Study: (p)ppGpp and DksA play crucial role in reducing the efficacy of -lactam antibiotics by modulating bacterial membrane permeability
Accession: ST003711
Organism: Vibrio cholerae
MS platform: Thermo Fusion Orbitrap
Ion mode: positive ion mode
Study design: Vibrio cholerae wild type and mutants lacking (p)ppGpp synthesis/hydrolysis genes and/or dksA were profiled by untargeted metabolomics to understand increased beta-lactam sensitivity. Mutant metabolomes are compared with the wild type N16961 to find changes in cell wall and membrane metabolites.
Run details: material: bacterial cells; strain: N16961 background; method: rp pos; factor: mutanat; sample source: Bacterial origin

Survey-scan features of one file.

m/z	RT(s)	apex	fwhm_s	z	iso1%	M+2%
694.517	629	1.3e4	32	-	-	-
277.217	629	1.2e4	25	-	-	-
399.394	629	1.2e4	9	-	-	-
565.567	629	1.2e4	59	-	-	-
701.993	629	1.0e4	30	-	-	-
441.828	629	9.4e3	9	-	-	-
421.329	629	9.0e3	14	-	-	-
711.500	629	7.3e3	11	-	-	-
150.113	630	3.6e4	158	-	-	-
284.331	630	3.5e4	7	-	-	-
316.309	630	3.0e4	18	-	-	-
414.431	630	1.8e4	14	-	-	-
298.347	630	1.4e4	12	-	-	-
732.517	630	1.2e4	52	-	-	-
416.374	632	4.0e4	9	-	-	-
245.616	632	3.0e4	7	-	-	-
354.409	632	2.6e4	7	-	-	-
517.421	632	2.2e4	9	-	-	-
590.366	632	1.9e4	7	-	-	-
422.303	632	1.7e4	7	-	-	-
337.235	632	1.6e4	7	-	-	-
717.967	632	1.0e4	14	-	-	-
120.980	632	8.6e3	39	-	-	-
724.977	632	8.5e3	21	-	-	-
496.445	632	7.5e3	16	-	-	-
447.347	634	3.5e4	16	1	32	-
429.405	634	3.3e4	11	-	-	-
457.436	634	2.6e4	12	-	-	-
287.201	634	2.4e4	14	-	-	-
728.464	634	8.2e3	16	-	-	-
372.347	636	3.5e4	7	-	-	-
709.480	636	3.1e4	20	2	60	-
469.329	636	3.1e4	12	-	-	-
360.324	636	2.7e4	52	-	-	-
413.266	636	2.2e4	69	-	-	-
589.481	636	1.7e4	27	-	-	-
559.517	636	1.5e4	23	-	-	-
391.754	636	1.5e4	41	-	-	-
409.293	636	1.4e4	7	-	-	-
701.492	636	1.3e4	25	-	-	-
316.811	636	1.2e4	16	-	-	-
721.578	636	7.3e3	7	-	-	-
319.224	637	4.2e4	11	-	-	-
531.408	637	3.9e4	16	1	36	-
537.535	637	3.0e4	36	1	46	-
650.476	637	2.5e4	18	1	36	-
528.499	637	1.5e4	11	-	-	-
749.533	637	1.4e4	14	-	-	-
267.033	637	1.4e4	89	-	-	-
580.445	637	1.4e4	7	-	-	-
617.512	637	1.3e4	37	-	-	-
442.301	637	9.8e3	69	-	-	-
616.500	637	8.5e3	20	-	-	-
257.190	637	8.2e3	7	-	-	-
431.179	639	3.9e4	12	1	39	-
431.155	639	2.6e4	14	-	-	-
434.267	639	2.1e4	9	-	-	-
415.183	639	2.1e4	12	-	-	-
330.210	639	2.0e4	7	-	-	-
998.649	639	1.4e4	23	-	-	-
399.205	639	1.2e4	9	-	-	-
563.465	639	9.1e3	12	-	-	-
505.254	641	3.9e4	9	-	-	-
465.261	641	3.0e4	20	-	-	-
253.216	641	1.8e4	37	-	-	-
495.441	641	1.5e4	69	-	-	-
433.155	641	1.2e4	9	-	-	-
401.167	641	1.2e4	14	-	-	-
645.449	641	8.6e3	32	-	-	-
355.215	643	4.1e4	7	-	-	-
312.326	643	3.2e4	9	-	-	-
307.190	643	3.2e4	11	-	-	-
329.172	643	2.6e4	7	-	-	-
417.216	643	1.1e4	9	-	-	-
383.156	643	1.1e4	9	-	-	-
431.231	643	9.2e3	7	-	-	-
127.112	643	7.5e3	23	-	-	-
355.283	643	7.0e3	12	-	-	-
438.503	645	1.9e4	14	-	-	-
696.975	645	1.8e4	27	-	-	-
693.455	645	1.3e4	7	-	-	-
281.048	645	1.1e4	133	-	-	-
690.282	645	8.1e3	16	-	-	-
459.241	646	3.4e4	7	-	-	-
323.219	646	1.6e4	11	-	-	-
75.044	646	1.4e4	137	-	-	-
685.710	646	8.8e3	27	-	-	-
199.094	646	6.3e3	16	-	-	-
303.232	648	2.9e4	12	-	-	-
355.734	650	4.0e4	16	2	46	-
695.465	650	3.6e4	16	2	102	-
359.709	650	2.7e4	20	2	51	-
703.451	650	2.3e4	14	2	44	-
708.473	650	1.7e4	14	2	66	-
764.417	650	1.6e4	18	-	-	-
704.456	650	1.5e4	23	1	43	-
697.477	650	1.1e4	20	-	-	-
213.185	650	9.6e3	23	-	-	-
688.986	650	9.5e3	20	-	-	-
144.138	650	8.6e3	25	-	-	-
548.475	650	8.3e3	14	-	-	-
223.206	650	7.7e3	18	-	-	-
130.159	650	7.3e3	11	-	-	-
200.201	652	2.9e4	5	-	-	-
323.256	652	2.4e4	11	-	-	-
371.709	652	1.9e4	21	2	55	-
664.280	652	1.6e4	14	-	-	-
687.979	652	1.3e4	12	-	-	-
702.448	652	8.0e3	11	-	-	-
458.347	653	4.1e4	9	-	-	-
766.533	653	4.0e4	14	1	47	-
282.279	653	3.0e4	11	-	-	-
414.321	653	2.9e4	7	-	-	-
771.488	653	2.7e4	7	-	-	-
350.267	653	2.4e4	7	-	-	-
608.429	653	2.0e4	7	-	-	-
352.739	653	1.8e4	18	-	-	-
465.250	653	1.7e4	7	-	-	-
661.451	653	1.4e4	7	-	-	-
340.394	653	1.2e4	14	-	-	-
425.362	653	9.7e3	46	-	-	-
701.481	653	9.2e3	9	-	-	-
748.443	653	6.6e3	7	-	-	-
683.464	655	3.8e4	16	2	83	-
466.293	655	2.2e4	12	-	-	-
682.456	655	1.8e4	11	2	84	-
669.066	655	1.8e4	7	-	-	-
659.963	655	1.7e4	18	-	-	-
485.348	655	1.6e4	7	-	-	-
529.373	655	1.6e4	7	-	-	-
675.475	655	1.6e4	14	2	104	-
613.430	655	1.6e4	7	-	-	-
514.651	655	1.5e4	9	-	-	-
664.698	655	1.3e4	11	-	-	-
261.221	657	3.9e4	30	-	-	-
524.476	657	2.2e4	25	-	-	-
342.726	657	2.1e4	12	2	49	-
358.701	657	1.1e4	9	-	-	-
708.455	657	8.9e3	16	-	-	-
370.251	657	7.1e3	11	-	-	-
751.737	657	5.9e3	9	-	-	-
714.506	659	4.1e4	16	1	43	-
986.155	659	1.2e4	7	-	-	-
450.319	661	4.0e4	7	-	-	-
376.174	661	3.9e4	12	-	-	-
693.476	661	3.4e4	9	1	46	-
186.004	661	3.3e4	9	-	-	-
365.739	661	2.0e4	11	-	-	-
627.468	661	1.9e4	12	-	-	-
168.980	661	1.8e4	167	-	-	-
445.171	661	1.5e4	7	-	-	-
749.529	661	1.3e4	14	-	-	-
319.033	661	6.8e3	36	-	-	-
539.415	662	4.1e4	12	-	-	-
583.442	662	3.2e4	9	-	-	-
530.877	662	2.6e4	7	-	-	-
737.502	662	1.7e4	18	-	-	-
382.441	662	1.7e4	14	-	-	-
776.573	662	1.2e4	11	-	-	-
467.234	664	1.5e4	7	-	-	-
299.294	666	3.8e4	7	-	-	-
352.321	666	3.5e4	7	-	-	-
463.236	666	3.0e4	7	-	-	-
235.206	666	2.4e4	12	-	-	-
749.533	666	2.0e4	9	-	-	-
446.384	666	1.9e4	7	-	-	-
448.364	666	1.9e4	7	-	-	-
648.469	666	1.6e4	14	-	-	-
458.232	666	1.5e4	7	-	-	-
719.531	668	3.9e4	16	-	-	-
895.704	668	3.1e4	7	1	53	-
542.877	668	2.4e4	9	-	-	-
599.608	668	2.2e4	32	-	-	-
379.327	668	2.0e4	7	-	-	-
383.284	668	2.0e4	7	-	-	-
721.577	668	1.3e4	14	-	-	-
451.426	668	1.2e4	7	-	-	-
486.264	668	1.1e4	7	-	-	-
99.081	668	9.1e3	23	-	-	-
407.337	669	4.1e4	14	1	24	-
556.892	669	2.5e4	9	-	-	-
647.465	669	1.9e4	21	-	-	-
650.453	669	1.9e4	12	-	-	-
469.314	671	1.5e4	7	-	-	-
273.221	671	1.1e4	12	-	-	-
313.177	673	4.1e4	5	-	-	-
339.289	673	2.4e4	30	-	-	-
682.442	673	2.4e4	9	-	-	-
365.739	673	1.9e4	11	-	-	-
349.707	673	1.5e4	9	-	-	-
384.746	673	1.2e4	23	-	-	-
658.442	675	4.1e4	18	1	42	-
582.582	675	3.7e4	23	1	44	-
386.399	675	1.5e4	7	-	-	-
734.533	675	1.4e4	19	-	-	-
257.136	675	8.7e3	11	-	-	-
144.066	675	6.9e3	14	-	-	-
610.540	676	3.9e4	48	-	-	-
752.521	676	2.8e4	20	-	-	-
283.203	676	2.7e4	7	-	-	-
720.554	676	2.5e4	32	-	-	-
437.360	676	2.3e4	12	-	-	-
356.236	676	1.6e4	16	-	-	-
371.709	676	1.2e4	14	-	-	-
975.146	676	1.1e4	12	-	-	-
767.538	676	1.1e4	9	-	-	-
337.707	678	2.4e4	18	2	33	-
428.802	678	1.2e4	7	-	-	-
587.465	678	1.0e4	32	-	-	-
457.314	680	3.9e4	7	-	-	-
597.458	680	3.6e4	12	-	-	-
678.470	680	3.4e4	12	1	32	-
707.491	680	3.3e4	14	1	44	-
501.340	680	3.2e4	9	-	-	-
496.385	680	3.1e4	7	-	-	-
580.538	680	2.7e4	41	-	-	-
540.412	680	2.7e4	7	-	-	-
751.518	680	2.6e4	11	-	-	-
545.366	680	2.0e4	9	-	-	-
641.483	680	1.9e4	11	-	-	-
562.517	680	1.9e4	9	-	-	-
350.327	680	1.4e4	9	-	-	-
790.589	680	1.3e4	7	-	-	-
102.100	680	1.2e4	76	-	-	-
589.519	680	1.1e4	28	-	-	-
986.654	680	1.1e4	29	-	-	-
617.513	680	9.8e3	34	-	-	-
202.033	680	6.4e3	18	-	-	-
413.288	682	4.2e4	9	-	-	-
179.070	682	4.2e4	9	-	-	-
311.164	682	3.6e4	7	-	-	-
355.734	682	3.1e4	23	-	-	-
408.332	682	2.9e4	9	-	-	-
452.358	682	2.9e4	7	-	-	-
299.295	682	1.9e4	12	-	-	-
480.551	682	1.9e4	30	-	-	-
713.493	682	1.7e4	25	-	-	-
995.006	682	8.1e3	12	-	-	-
746.497	684	2.8e4	14	-	-	-
797.531	684	2.3e4	44	-	-	-
134.959	684	1.6e4	178	-	-	-
772.519	684	1.3e4	35	-	-	-
391.754	684	1.2e4	43	-	-	-
985.903	684	1.1e4	16	-	-	-
715.453	684	1.1e4	51	-	-	-
357.147	684	7.1e3	25	-	-	-
603.535	685	2.7e4	44	1	46	-
356.316	685	2.6e4	11	-	-	-
351.251	685	2.4e4	9	-	-	-
578.523	685	2.3e4	51	-	-	-
653.441	685	2.1e4	11	-	-	-
443.214	685	2.1e4	18	-	-	-
260.209	685	2.1e4	13	-	-	-
593.514	685	1.7e4	32	-	-	-
673.480	685	1.6e4	43	-	-	-
721.557	685	1.5e4	35	-	-	-
285.221	685	1.2e4	18	-	-	-
335.165	685	1.1e4	50	-	-	-
358.241	685	1.1e4	11	-	-	-
998.649	685	7.8e3	11	-	-	-
750.537	685	7.8e3	23	-	-	-
721.833	685	7.4e3	16	3	196	-
625.551	687	3.5e4	18	1	39	-
368.425	687	3.3e4	20	-	-	-
434.324	687	1.8e4	7	-	-	-
766.560	687	1.6e4	37	-	-	-
611.544	687	1.5e4	46	-	-	-
726.504	687	1.3e4	37	-	-	-
736.513	687	1.2e4	12	3	75	-
599.366	687	9.5e3	25	-	-	-
459.186	687	9.4e3	13	-	-	-
641.627	687	8.0e3	13	-	-	-
342.726	689	3.2e4	16	2	62	-
551.504	689	3.2e4	51	-	-	-
749.514	689	2.6e4	18	-	-	-
379.354	689	2.3e4	9	-	-	-
275.237	689	2.3e4	28	-	-	-
581.904	689	1.9e4	7	-	-	-
429.198	689	1.5e4	21	-	-	-
721.981	689	1.5e4	43	-	-	-
259.066	689	1.4e4	131	-	-	-
358.701	689	1.2e4	14	-	-	-
754.500	689	1.1e4	12	-	-	-
378.747	689	9.2e3	11	-	-	-
560.471	689	7.5e3	11	-	-	-
467.244	691	3.9e4	11	-	-	-
537.878	691	2.6e4	7	2	47	-
676.481	691	1.4e4	30	-	-	-
353.230	691	1.3e4	18	-	-	-
700.483	691	1.1e4	14	2	82	-
392.762	691	9.6e3	11	-	-	-
227.201	691	7.2e3	16	-	-	-
708.473	693	3.5e4	14	2	94	-
515.865	693	1.9e4	7	-	-	-
706.528	693	1.8e4	39	-	-	-
565.567	693	1.4e4	32	-	-	-
699.595	693	1.2e4	53	-	-	-
371.739	693	1.2e4	35	-	-	-
750.733	693	1.2e4	64	-	-	-
427.303	693	1.0e4	7	-	-	-
798.534	693	9.6e3	28	-	-	-
427.237	693	9.4e3	11	-	-	-
445.247	693	9.1e3	11	-	-	-
776.552	693	9.0e3	23	-	-	-
793.579	693	8.2e3	11	-	-	-
656.583	693	7.9e3	12	-	-	-
411.188	694	3.3e4	11	1	32	-
364.731	694	2.8e4	39	2	41	-
721.647	694	1.9e4	25	-	-	-
711.453	694	1.8e4	25	-	-	-
344.262	694	1.6e4	19	-	-	-
493.852	694	1.5e4	7	-	-	-
722.486	694	1.4e4	23	2	60	-
552.507	694	1.4e4	37	-	-	-
612.557	694	9.2e3	18	-	-	-
553.369	696	1.8e4	53	-	-	-
586.541	696	1.6e4	30	1	60	-
566.551	696	1.3e4	16	-	-	-
449.360	696	9.2e3	25	-	-	-
552.414	698	4.2e4	7	-	-	-
497.363	698	4.1e4	5	-	-	-
441.298	698	3.7e4	76	-	-	-
496.862	698	3.3e4	7	-	-	-
591.496	698	3.2e4	23	1	50	-
355.233	698	2.8e4	5	-	-	-
311.189	698	2.5e4	5	-	-	-
475.282	698	2.3e4	7	-	-	-
311.152	698	2.1e4	9	-	-	-
549.250	698	2.0e4	7	-	-	-
704.487	698	2.0e4	21	1	42	-
730.500	698	1.5e4	25	-	-	-
712.513	698	1.5e4	25	-	-	-
421.329	698	1.4e4	12	-	-	-
267.033	698	1.1e4	51	-	-	-
643.528	698	9.5e3	21	-	-	-
407.333	698	8.4e3	19	-	-	-
319.142	698	6.7e3	16	-	-	-
547.458	700	2.7e4	7	-	-	-
743.983	700	2.1e4	19	-	-	-
399.347	700	1.4e4	18	-	-	-
530.432	700	1.3e4	7	-	-	-
449.254	700	1.1e4	7	-	-	-
716.766	700	1.1e4	25	-	-	-
499.275	700	1.0e4	10	-	-	-
663.454	700	9.1e3	12	-	-	-
638.572	700	8.1e3	19	-	-	-
415.237	701	4.1e4	7	-	-	-
168.980	701	2.1e4	82	-	-	-
382.332	701	1.7e4	9	-	-	-
674.475	701	1.5e4	14	-	-	-
750.993	701	1.4e4	28	2	102	-
371.250	701	1.2e4	25	-	-	-
130.965	701	1.1e4	9	-	-	-
475.237	703	2.4e4	9	-	-	-
354.337	703	1.9e4	7	-	-	-
552.353	703	1.4e4	9	-	-	-
464.373	703	1.4e4	7	-	-	-
716.285	703	1.3e4	21	-	-	-
716.751	703	1.1e4	19	-	-	-
477.293	703	9.0e3	11	-	-	-
385.226	703	7.6e3	10	-	-	-
719.487	705	4.1e4	27	1	38	44
741.468	705	4.1e4	32	1	42	-
416.745	705	2.6e4	23	2	64	-
429.240	705	2.2e4	11	-	-	-
737.984	705	2.1e4	25	1	60	-
287.237	705	1.8e4	10	-	-	-
678.506	705	1.6e4	25	-	-	-
672.526	705	1.6e4	11	-	-	-
677.481	705	1.5e4	7	-	-	-
747.480	705	1.2e4	14	2	68	-
696.489	705	1.1e4	23	-	-	-
744.985	705	9.9e3	14	-	-	-
724.977	705	9.2e3	18	-	-	-
379.248	705	9.1e3	23	-	-	-
716.342	705	8.2e3	16	-	-	-
707.506	705	8.0e3	16	-	-	-
477.854	705	7.7e3	18	-	-	-
340.357	707	3.7e4	12	-	-	-
379.735	707	3.1e4	19	2	45	-
270.279	707	3.0e4	12	-	-	-
628.499	707	2.5e4	9	-	-	-
370.748	707	2.1e4	25	-	-	-
633.455	707	1.7e4	9	-	-	-
388.342	707	1.1e4	16	-	-	-
777.472	707	9.0e3	12	2	119	-
413.324	708	3.7e4	11	-	-	-
545.402	708	3.6e4	12	1	34	-
584.473	708	3.5e4	11	1	39	-
452.395	708	3.4e4	11	1	29	-
589.429	708	2.8e4	11	-	-	-
408.368	708	2.5e4	9	-	-	-
479.394	708	2.4e4	11	-	-	-
748.521	708	2.1e4	18	-	-	-
391.342	708	2.1e4	11	-	-	-
435.368	708	1.9e4	11	-	-	-
370.754	708	1.9e4	25	-	-	-
523.421	708	1.8e4	9	-	-	-
772.459	708	1.8e4	16	2	72	-
130.965	708	1.5e4	12	-	-	-
